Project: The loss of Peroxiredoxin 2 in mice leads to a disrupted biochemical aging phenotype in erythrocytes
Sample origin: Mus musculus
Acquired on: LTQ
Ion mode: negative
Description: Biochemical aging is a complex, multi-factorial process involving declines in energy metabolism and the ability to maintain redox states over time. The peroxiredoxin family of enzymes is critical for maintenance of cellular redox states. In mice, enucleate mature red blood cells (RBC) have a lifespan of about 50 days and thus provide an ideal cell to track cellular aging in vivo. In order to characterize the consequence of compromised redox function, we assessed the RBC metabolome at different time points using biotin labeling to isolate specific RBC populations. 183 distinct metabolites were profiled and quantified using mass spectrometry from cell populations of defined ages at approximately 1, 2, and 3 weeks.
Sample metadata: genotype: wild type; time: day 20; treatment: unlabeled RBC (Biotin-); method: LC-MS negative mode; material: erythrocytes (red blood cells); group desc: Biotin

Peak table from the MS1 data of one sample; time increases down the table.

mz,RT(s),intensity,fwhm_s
636.5,311,1.9e3,3
435.4,311,1.9e3,3
355.3,311,1.3e4,2
372.8,311,1.1e4,5
268.4,311,5.5e3,3
429.4,311,3.6e3,3
322.8,311,3.1e3,3
658.2,311,2.7e3,4
714.3,311,2.1e3,4
538.2,311,1.8e3,4
548.7,311,1.3e3,4
465.1,312,8.5e3,3
462.6,312,4.2e3,3
288.3,312,3.4e3,4
421.3,312,2.7e3,3
500.5,312,2.4e3,4
805.0,312,2.0e3,4
505.4,312,1.9e3,4
846.2,312,1.8e3,5
570.5,312,1.8e3,4
584.4,312,1.6e3,5
923.7,312,1.5e3,2
460.3,312,5.3e3,5
170.2,312,5.3e3,8
401.4,312,5.0e3,4
560.3,312,4.1e3,3
414.0,312,4.0e3,3
160.2,312,3.6e3,7
556.5,312,2.0e3,6
822.4,312,1.9e3,8
878.4,312,1.4e3,4
586.4,312,1.4e3,4
320.5,313,1.2e4,8
424.8,313,1.1e4,3
770.2,313,1.0e4,2
223.2,313,9.5e3,3
426.7,313,8.3e3,3
335.2,313,6.1e3,3
174.2,313,4.6e3,9
247.3,313,4.1e3,3
246.2,313,2.8e3,6
746.6,313,2.4e3,4
792.4,313,2.4e3,3
738.3,313,2.2e3,5
789.7,313,1.4e3,3
448.6,313,7.9e3,4
413.2,313,7.8e3,3
808.1,313,6.0e3,6
324.4,313,4.6e3,6
376.2,313,4.4e3,5
260.7,313,3.9e3,3
394.2,313,2.8e3,2
670.2,313,2.4e3,4
748.2,313,2.1e3,4
664.2,313,1.7e3,4
476.3,313,7.5e3,4
245.1,313,6.0e3,3
393.2,313,5.7e3,7
459.3,313,4.5e3,5
259.2,313,3.6e3,4
234.3,313,3.2e3,6
666.6,313,2.3e3,4
620.7,313,1.7e3,3
235.3,314,1.2e4,3
489.5,314,9.0e3,2
478.2,314,7.2e3,4
322.5,314,5.7e3,3
391.3,314,4.8e3,6
583.7,314,3.7e3,3
511.4,314,3.7e3,3
140.2,314,3.4e3,4
262.4,314,3.1e3,2
743.5,314,2.7e3,3
668.2,314,2.1e3,4
655.3,314,2.1e3,3
438.2,314,9.9e3,3
450.3,314,4.0e3,3
518.5,314,3.7e3,4
784.0,314,3.4e3,2
428.3,314,3.3e3,10
654.2,314,2.6e3,3
491.3,314,2.4e3,4
802.4,314,2.1e3,7
777.6,314,1.8e3,3
844.0,314,1.7e3,7
289.0,315,1.3e4,5
268.5,315,1.3e4,2
270.4,315,1.1e4,7
442.4,315,7.7e3,3
531.2,315,5.7e3,2
231.1,315,5.1e3,5
321.4,315,5.1e3,5
224.2,315,3.6e3,7
493.1,315,3.0e3,6
810.4,315,2.5e3,9
487.5,315,1.4e4,3
473.2,315,9.8e3,2
415.2,315,9.6e3,4
416.2,315,8.3e3,6
442.1,315,8.3e3,3
530.4,315,4.7e3,2
480.2,315,3.3e3,4
598.2,315,2.1e3,6
676.2,315,1.6e3,5
371.1,316,1.3e4,3
433.1,316,1.0e4,4
488.4,316,9.3e3,4
486.4,316,7.7e3,2
343.3,316,7.5e3,6
484.3,316,5.8e3,2
435.2,316,5.0e3,3
870.3,316,4.2e3,4
451.3,316,3.8e3,3
636.2,316,3.6e3,3
507.3,316,3.6e3,2
492.3,316,3.0e3,3
868.4,316,2.9e3,3
691.3,316,2.5e3,4
756.6,316,1.8e3,2
592.1,316,1.5e3,2
419.2,316,1.5e4,3
284.3,316,1.2e4,8
730.4,316,1.1e4,2
419.9,316,1.0e4,2
356.2,316,8.3e3,3
620.5,316,4.8e3,6
471.3,316,4.6e3,3
302.5,316,4.3e3,6
351.4,316,3.5e3,11
534.2,316,3.3e3,2
635.6,316,1.6e3,6
901.8,316,4.1e3,3
860.9,316,1.7e3,6
628.9,316,1.6e3,3
373.2,317,1.4e4,5
119.1,317,1.3e4,14
392.9,317,9.4e3,4
561.5,317,8.9e3,3
379.3,317,8.4e3,4
140.5,317,6.6e3,2
483.8,317,6.4e3,5
208.2,317,6.4e3,7
855.4,317,6.3e3,4
706.0,317,6.1e3,3
599.1,317,6.1e3,3
526.3,317,5.8e3,3
433.6,317,5.6e3,4
336.2,317,5.4e3,7
437.4,317,5.0e3,5
810.8,317,4.5e3,6
566.4,317,4.1e3,3
871.4,317,3.1e3,4
585.3,317,3.0e3,5
624.0,317,1.7e3,6
380.2,317,1.3e4,3
669.4,317,1.3e4,3
903.7,317,1.3e4,4
236.2,317,1.2e4,2
660.7,317,1.0e4,2
376.6,317,1.0e4,2
469.0,317,9.9e3,5
577.1,317,9.9e3,3
501.2,317,9.4e3,4
972.6,317,9.4e3,1
465.4,317,8.8e3,9
494.8,317,8.3e3,2
500.3,317,8.0e3,5
718.5,317,8.0e3,2
536.2,317,8.0e3,1
538.6,317,7.9e3,3
247.1,317,7.2e3,3
125.2,317,6.7e3,19
537.1,317,6.5e3,7
770.4,317,6.3e3,5
503.2,317,5.5e3,3
573.1,317,4.9e3,3
230.1,318,1.3e4,3
515.2,318,1.2e4,3
221.2,318,1.2e4,3
745.3,318,1.1e4,3
744.3,318,1.1e4,2
450.5,318,1.1e4,2
280.3,318,1.1e4,3
169.2,318,1.1e4,9
262.1,318,9.0e3,2
177.2,318,8.7e3,11
130.2,318,8.6e3,3
475.7,318,8.5e3,4
724.5,318,8.1e3,2
862.0,318,7.9e3,2
407.3,318,7.7e3,8
206.2,318,7.1e3,4
437.0,318,7.0e3,3
204.2,318,6.6e3,3
196.3,318,6.5e3,3
469.7,318,6.2e3,4
621.4,318,5.9e3,3
632.9,318,5.9e3,4
678.6,318,5.5e3,4
142.3,318,5.2e3,3
623.4,318,4.6e3,2
637.5,318,4.2e3,2
658.8,318,3.8e3,4
414.8,318,1.0e4,4
443.0,318,9.1e3,5
237.3,318,8.8e3,5
390.3,318,8.5e3,2
370.4,318,7.7e3,6
350.2,318,7.3e3,2
203.2,318,6.0e3,4
645.5,318,5.0e3,5
606.2,318,3.8e3,3
901.1,318,3.2e3,3
485.5,319,1.0e4,3
355.3,319,9.2e3,4
810.3,319,2.4e3,2
415.4,319,1.1e4,2
388.2,319,1.1e4,3
272.4,319,9.2e3,9
323.2,319,7.2e3,3
459.6,319,6.8e3,7
527.3,319,5.7e3,3
234.3,319,5.1e3,2
679.1,319,4.7e3,6
435.2,319,4.3e3,6
788.5,319,3.4e3,2
868.2,319,3.2e3,2
609.5,319,2.2e3,5
365.4,319,1.4e4,8
457.0,319,1.4e4,2
490.5,319,1.1e4,4
474.5,319,8.5e3,2
634.9,319,7.3e3,2
678.0,319,6.3e3,2
492.7,319,6.0e3,4
430.5,319,4.8e3,3
694.2,319,4.5e3,3
524.2,319,3.7e3,4
550.3,319,2.8e3,2
475.4,320,1.5e4,2
375.2,320,1.1e4,13
529.3,320,7.7e3,9
174.3,320,6.5e3,3
602.7,320,2.3e3,3
489.4,320,1.3e4,1
240.4,320,1.2e4,3
498.3,320,9.3e3,1
290.2,320,6.1e3,5
652.5,320,3.7e3,4
877.8,320,2.7e3,3
505.2,320,1.5e4,2
477.4,320,1.5e4,2
315.2,320,1.5e4,2
266.3,320,1.4e4,2
462.6,320,1.2e4,3
452.2,320,1.1e4,3
854.5,320,9.9e3,8
460.4,320,8.4e3,3
499.7,320,8.3e3,3
470.2,320,8.2e3,3
672.7,320,7.8e3,2
440.2,320,7.6e3,2
245.4,320,7.3e3,3
449.4,320,6.6e3,5
538.4,320,5.7e3,4
904.9,320,4.6e3,3
600.5,320,4.5e3,4
906.3,320,4.3e3,3
859.6,320,3.8e3,2
586.3,321,1.1e4,2
170.3,321,1.1e4,5
104.2,321,1.1e4,8
467.3,321,1.1e4,4
144.3,321,1.0e4,22
494.0,321,1.0e4,3
659.9,321,9.8e3,2
342.3,321,9.2e3,7
502.4,321,8.4e3,5
550.9,321,8.1e3,2
532.8,321,8.1e3,2
543.1,321,7.6e3,5
530.4,321,7.1e3,4
504.2,321,7.0e3,3
579.3,321,6.2e3,2
308.2,321,5.9e3,3
613.1,321,5.2e3,4
848.1,321,5.2e3,3
674.8,321,5.1e3,2
537.9,321,5.0e3,4
484.5,321,4.7e3,4
454.5,321,1.3e4,3
310.3,321,1.2e4,2
436.5,321,9.3e3,3
469.5,321,9.2e3,2
852.4,321,8.3e3,7
700.5,321,8.3e3,3
433.0,321,7.8e3,3
488.2,321,7.2e3,7
118.2,321,5.3e3,2
497.4,322,1.5e4,2
479.4,322,1.2e4,3
795.9,322,8.5e3,3
516.7,322,8.3e3,5
394.6,322,6.4e3,2
356.0,322,6.2e3,2
246.1,322,4.3e3,5
616.4,322,3.3e3,2
738.5,322,3.3e3,4
807.3,322,2.6e3,4
219.2,322,1.4e4,2
217.2,322,1.2e4,2
622.8,322,1.0e4,3
793.7,322,1.0e4,2
322.5,322,8.9e3,3
903.0,322,6.9e3,1
393.3,322,6.7e3,4
160.2,322,4.3e3,1
731.1,322,3.5e3,2
734.1,322,2.9e3,3
392.9,322,1.1e4,2
389.0,322,1.0e4,9
230.7,322,8.2e3,3
621.7,322,8.2e3,8
176.2,322,6.9e3,9
204.3,322,5.3e3,7
567.5,322,5.2e3,4
656.8,323,1.4e4,3
656.1,323,9.2e3,2
376.2,323,8.4e3,8
384.7,323,8.3e3,3
415.3,323,6.7e3,3
368.4,323,6.4e3,2
463.9,323,5.1e3,3
618.1,323,4.3e3,3
244.2,323,9.6e3,2
480.5,323,6.9e3,4
631.4,323,6.8e3,8
348.4,323,6.1e3,3
474.7,323,5.4e3,2
860.5,323,3.9e3,4
392.4,324,1.2e4,15
323.4,324,1.2e4,7
335.3,324,1.1e4,4
528.2,324,1.1e4,2
622.6,324,1.0e4,9
120.2,324,9.4e3,4
385.1,324,8.8e3,2
485.2,324,6.7e3,2
731.7,324,6.3e3,7
853.5,324,6.0e3,5
428.2,324,5.9e3,3
674.3,324,5.7e3,3
870.2,324,5.5e3,3
492.3,324,5.0e3,2
515.5,324,4.7e3,3
836.9,324,4.6e3,4
698.5,324,3.8e3,3
775.6,324,3.4e3,3
844.2,324,2.9e3,4
420.7,324,1.1e4,3
630.8,324,9.4e3,6
334.4,324,9.1e3,5
470.4,324,5.9e3,3
489.4,324,1.5e4,1
425.3,324,1.2e4,4
555.4,324,1.2e4,2
490.3,324,1.1e4,2
692.5,324,1.1e4,6
430.2,324,1.1e4,4
666.9,324,8.0e3,4
664.5,324,6.6e3,3
412.2,324,6.0e3,2
434.3,324,5.3e3,7
690.4,324,5.2e3,3
733.6,324,5.1e3,4
694.6,324,5.1e3,3
884.7,324,5.1e3,3
761.8,325,1.2e4,3
496.2,325,1.1e4,4
590.5,325,1.0e4,4
691.5,325,9.3e3,5
591.6,325,9.0e3,5
356.4,325,7.3e3,4
792.5,325,6.3e3,4
642.6,325,4.9e3,2
534.8,325,4.8e3,4
922.2,325,4.0e3,3
399.4,325,1.2e4,4
413.4,325,1.2e4,3
507.5,325,9.6e3,2
478.3,325,9.0e3,4
451.4,325,8.2e3,9
765.4,325,8.0e3,3
503.3,325,7.8e3,7
709.4,325,7.0e3,7
677.2,325,6.7e3,3
911.7,325,6.3e3,4
710.3,325,6.3e3,2
669.5,325,6.1e3,4
604.3,325,5.2e3,6
